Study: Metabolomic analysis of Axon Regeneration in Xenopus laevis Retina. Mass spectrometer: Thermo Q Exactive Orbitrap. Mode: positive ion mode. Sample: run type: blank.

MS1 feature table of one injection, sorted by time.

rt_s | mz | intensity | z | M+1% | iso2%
735 | 95.0608 | 6.2e4 | - | - | -
735 | 97.0764 | 5.8e4 | - | - | -
735 | 106.0460 | 5.1e4 | - | - | -
739 | 352.1817 | 4.6e5 | 1 | 23 | 2
739 | 113.1075 | 3.5e5 | 1 | 11 | -
739 | 263.0884 | 3.3e5 | 1 | 18 | 5
739 | 324.1505 | 2.3e5 | 1 | 21 | -
739 | 313.1979 | 2.3e5 | 1 | 15 | -
739 | 353.1447 | 2.0e5 | 1 | 25 | 3
739 | 215.1251 | 1.9e5 | 1 | 10 | -
739 | 337.1457 | 1.8e5 | 1 | 20 | -
739 | 277.1136 | 1.7e5 | 1 | 20 | -
739 | 298.3099 | 1.6e5 | 1 | 19 | -
739 | 331.2084 | 1.4e5 | 1 | 19 | -
739 | 332.3305 | 1.4e5 | 1 | 25 | 3
739 | 125.1073 | 1.3e5 | 1 | 7 | -
739 | 256.2994 | 1.3e5 | 1 | 18 | -
739 | 217.1043 | 1.2e5 | 1 | 10 | -
739 | 282.3150 | 1.1e5 | 1 | 20 | -
739 | 304.2993 | 1.1e5 | 1 | 25 | 4
739 | 279.0835 | 1.1e5 | - | - | -
739 | 127.1230 | 1.0e5 | 1 | 8 | -
739 | 196.2057 | 9.3e4 | 1 | 14 | -
739 | 300.3255 | 8.8e4 | 1 | 21 | -
739 | 308.2425 | 8.6e4 | 1 | 14 | -
739 | 130.1590 | 8.4e4 | 1 | 8 | -
739 | 255.1562 | 8.1e4 | 1 | 11 | -
739 | 251.1849 | 7.3e4 | 1 | 12 | -
739 | 261.1304 | 7.2e4 | 1 | 14 | -
739 | 271.1511 | 7.1e4 | 1 | 11 | -
739 | 182.1901 | 6.9e4 | 1 | 13 | -
739 | 268.2114 | 6.4e4 | 1 | 13 | -
739 | 305.1565 | 5.8e4 | 1 | 13 | -
739 | 371.0916 | 4.9e4 | 1 | 27 | -
739 | 342.1012 | 4.8e4 | - | - | -
739 | 208.0391 | 4.8e4 | - | - | -
739 | 341.2656 | 4.6e4 | 1 | 25 | -
739 | 226.9511 | 4.5e4 | - | - | -
739 | 222.1696 | 4.3e4 | 1 | 11 | -
739 | 387.0864 | 4.1e4 | 1 | 23 | -
739 | 336.2737 | 3.9e4 | 1 | 15 | -
739 | 327.2500 | 3.6e4 | 1 | 15 | -
739 | 250.2009 | 3.6e4 | 1 | 18 | -
739 | 141.1020 | 3.5e4 | - | - | -
741 | 102.0916 | 3.1e5 | 1 | 5 | -
741 | 83.0609 | 2.7e5 | - | - | -
741 | 102.1280 | 2.4e5 | 1 | 5 | -
741 | 111.0919 | 1.3e5 | 1 | 7 | -
741 | 86.0969 | 1.1e5 | - | - | -
741 | 79.9903 | 1.1e5 | - | - | -
741 | 95.0608 | 1.0e5 | - | - | -
741 | 88.1125 | 9.0e4 | - | - | -
741 | 97.0764 | 8.6e4 | - | - | -
741 | 85.0765 | 5.7e4 | - | - | -
741 | 100.1124 | 5.2e4 | - | - | -
741 | 81.0453 | 4.6e4 | - | - | -
741 | 90.0918 | 4.6e4 | - | - | -
741 | 114.1279 | 4.5e4 | - | - | -
743 | 74.0970 | 4.0e5 | - | - | -
748 | 113.1075 | 2.7e5 | 1 | 8 | -
749 | 102.0916 | 2.4e5 | 1 | 5 | -
749 | 102.1280 | 1.7e5 | 1 | 6 | -
749 | 83.0609 | 1.7e5 | - | - | -
749 | 313.1979 | 1.6e5 | 1 | 19 | -
749 | 298.3099 | 1.5e5 | - | - | -
749 | 332.3305 | 1.3e5 | 1 | 23 | 3
749 | 256.2994 | 1.3e5 | 1 | 17 | -
749 | 282.3150 | 1.2e5 | 1 | 16 | 4
749 | 217.1043 | 1.1e5 | 1 | 10 | -
749 | 304.2993 | 1.1e5 | 1 | 25 | -
749 | 279.0835 | 1.1e5 | - | - | -
749 | 274.1700 | 9.8e4 | 1 | 4 | -
749 | 86.0969 | 9.5e4 | - | - | -
749 | 79.9903 | 9.4e4 | - | - | -
749 | 125.1073 | 9.4e4 | 1 | 8 | -
749 | 111.0919 | 8.3e4 | - | - | -
749 | 127.1230 | 7.8e4 | - | - | -
749 | 196.2057 | 7.7e4 | 1 | 15 | -
749 | 88.1125 | 7.4e4 | - | - | -
749 | 255.1562 | 6.3e4 | - | - | -
749 | 271.1511 | 5.9e4 | 1 | 12 | -
749 | 305.1565 | 5.4e4 | 1 | 14 | -
749 | 182.1901 | 5.4e4 | 1 | 12 | -
749 | 105.1106 | 5.0e4 | - | - | -
749 | 95.0608 | 5.0e4 | - | - | -
749 | 106.0459 | 5.0e4 | - | - | -
749 | 97.0764 | 4.8e4 | - | - | -
749 | 341.2656 | 4.5e4 | - | - | -
749 | 387.0864 | 4.3e4 | 1 | 23 | 13
749 | 226.9511 | 4.2e4 | - | - | -
749 | 85.0765 | 4.0e4 | - | - | -
749 | 278.1169 | 3.8e4 | - | - | -
750 | 337.1457 | 2.0e5 | 1 | 21 | 2
750 | 331.2084 | 1.2e5 | 1 | 17 | -
750 | 308.2425 | 7.2e4 | 1 | 16 | -
750 | 268.2113 | 6.6e4 | 1 | 12 | -
750 | 261.1304 | 6.6e4 | 1 | 11 | -
750 | 130.1590 | 5.9e4 | - | - | -
751 | 352.1818 | 4.6e5 | 1 | 24 | 3
751 | 324.1506 | 2.6e5 | - | - | -
751 | 215.1251 | 1.8e5 | 1 | 9 | -
751 | 251.1849 | 7.2e4 | 1 | 12 | -
751 | 342.1012 | 5.8e4 | - | - | -
751 | 222.1696 | 4.0e4 | - | - | -
751 | 173.0782 | 3.9e4 | - | - | -
751 | 336.2737 | 3.5e4 | - | - | -
757 | 144.9819 | 4.7e5 | - | - | -
757 | 104.1072 | 2.9e5 | - | - | -
757 | 255.1562 | 4.2e4 | - | - | -
761 | 83.0609 | 4.2e4 | - | - | -
764 | 102.0916 | 2.3e5 | 1 | 6 | -
764 | 102.1280 | 2.2e5 | 1 | 7 | -
764 | 83.0609 | 1.8e5 | 1 | 6 | -
764 | 75.1004 | 1.3e5 | - | - | -
764 | 86.0969 | 9.9e4 | - | - | -
764 | 88.1125 | 9.2e4 | - | - | -
764 | 79.9903 | 9.0e4 | - | - | -
764 | 111.0919 | 7.9e4 | - | - | -
764 | 95.0608 | 6.1e4 | - | - | -
764 | 81.0453 | 3.8e4 | - | - | -
767 | 337.1457 | 2.7e5 | 1 | 23 | -
767 | 342.1012 | 8.6e4 | 1 | 23 | -
767 | 173.0783 | 4.9e4 | - | - | -
767 | 222.1697 | 4.8e4 | - | - | -
767 | 346.3098 | 3.9e4 | 1 | 22 | -
768 | 324.1506 | 5.4e5 | 1 | 21 | -
768 | 313.1979 | 4.8e5 | 1 | 16 | -
768 | 113.1075 | 4.2e5 | 1 | 8 | -
768 | 277.1136 | 3.7e5 | 1 | 20 | -
768 | 353.1447 | 3.4e5 | 1 | 25 | 4
768 | 298.3099 | 3.0e5 | 1 | 19 | 2
768 | 331.2084 | 2.9e5 | 1 | 17 | -
768 | 279.0836 | 2.3e5 | - | - | -
768 | 332.3305 | 2.2e5 | 1 | 26 | 4
768 | 282.3150 | 2.2e5 | 1 | 20 | 7
768 | 217.1044 | 2.2e5 | 1 | 9 | -
768 | 256.2994 | 2.1e5 | 1 | 18 | -
768 | 304.2993 | 2.0e5 | 1 | 23 | 2
768 | 308.2426 | 1.7e5 | 1 | 18 | -
768 | 300.3255 | 1.6e5 | 1 | 20 | -
768 | 125.1073 | 1.5e5 | 1 | 10 | -
768 | 127.1230 | 1.5e5 | 1 | 8 | -
768 | 251.1849 | 1.4e5 | 1 | 13 | -
768 | 261.1304 | 1.3e5 | 1 | 10 | -
768 | 296.2427 | 1.3e5 | 1 | 14 | -
768 | 268.2114 | 1.2e5 | 1 | 12 | -
768 | 305.1565 | 1.2e5 | 1 | 15 | -
768 | 196.2057 | 1.1e5 | 1 | 13 | -
768 | 271.1511 | 1.1e5 | 1 | 13 | -
768 | 371.0916 | 9.9e4 | 1 | 28 | 9
768 | 341.2656 | 9.6e4 | 1 | 16 | -
768 | 130.1590 | 9.4e4 | 1 | 9 | -
768 | 336.2738 | 9.1e4 | 1 | 18 | -
768 | 387.0864 | 8.8e4 | 1 | 25 | 13
768 | 255.1562 | 8.8e4 | - | - | -
768 | 182.1901 | 8.7e4 | - | - | -
768 | 327.2500 | 6.9e4 | 1 | 19 | -
768 | 259.1512 | 6.7e4 | - | - | -
768 | 355.2812 | 6.6e4 | 1 | 17 | -
768 | 349.1826 | 6.5e4 | 1 | 15 | -
768 | 226.9511 | 6.4e4 | - | - | -
768 | 296.2943 | 6.2e4 | 1 | 17 | -
768 | 495.0897 | 6.0e4 | 1 | 32 | 13
768 | 167.1541 | 5.4e4 | - | - | -
768 | 360.3617 | 5.1e4 | 1 | 27 | -
768 | 139.1228 | 4.8e4 | - | - | -
768 | 245.1356 | 4.8e4 | - | - | -
768 | 511.0848 | 4.7e4 | 1 | 27 | 12
768 | 278.0667 | 4.7e4 | 2 | 34 | -
768 | 315.1773 | 4.6e4 | 1 | 13 | -
768 | 141.1021 | 4.5e4 | - | - | -
768 | 391.1926 | 4.3e4 | 1 | 25 | -
768 | 229.1407 | 4.3e4 | - | - | -
768 | 326.2531 | 4.2e4 | - | - | -
768 | 240.1801 | 4.1e4 | - | - | -
768 | 350.1662 | 4.1e4 | - | - | -
768 | 300.2012 | 4.0e4 | 1 | 14 | -
768 | 371.2397 | 4.0e4 | 1 | 20 | -
768 | 479.0949 | 4.0e4 | 1 | 28 | 17
768 | 344.2273 | 3.9e4 | - | - | -
768 | 493.3127 | 3.8e4 | 1 | 26 | -
768 | 174.1850 | 3.8e4 | - | - | -
768 | 208.0391 | 3.7e4 | - | - | -
768 | 393.2087 | 3.7e4 | 1 | 18 | -
768 | 291.2159 | 3.6e4 | - | - | -
768 | 155.1177 | 3.5e4 | - | - | -
769 | 102.0917 | 2.8e5 | - | - | -
769 | 102.1280 | 2.0e5 | 1 | 8 | -
769 | 83.0609 | 1.8e5 | - | - | -
769 | 86.0969 | 1.3e5 | - | - | -
769 | 75.1004 | 1.3e5 | - | - | -
769 | 88.1126 | 1.1e5 | - | - | -
769 | 79.9903 | 8.4e4 | - | - | -
769 | 111.0919 | 6.6e4 | - | - | -
769 | 95.0608 | 6.5e4 | - | - | -
769 | 105.1106 | 6.1e4 | - | - | -
769 | 97.0764 | 3.7e4 | - | - | -
769 | 106.0460 | 3.6e4 | - | - | -
771 | 215.1251 | 2.9e5 | - | - | -
771 | 301.0747 | 7.4e4 | - | - | -
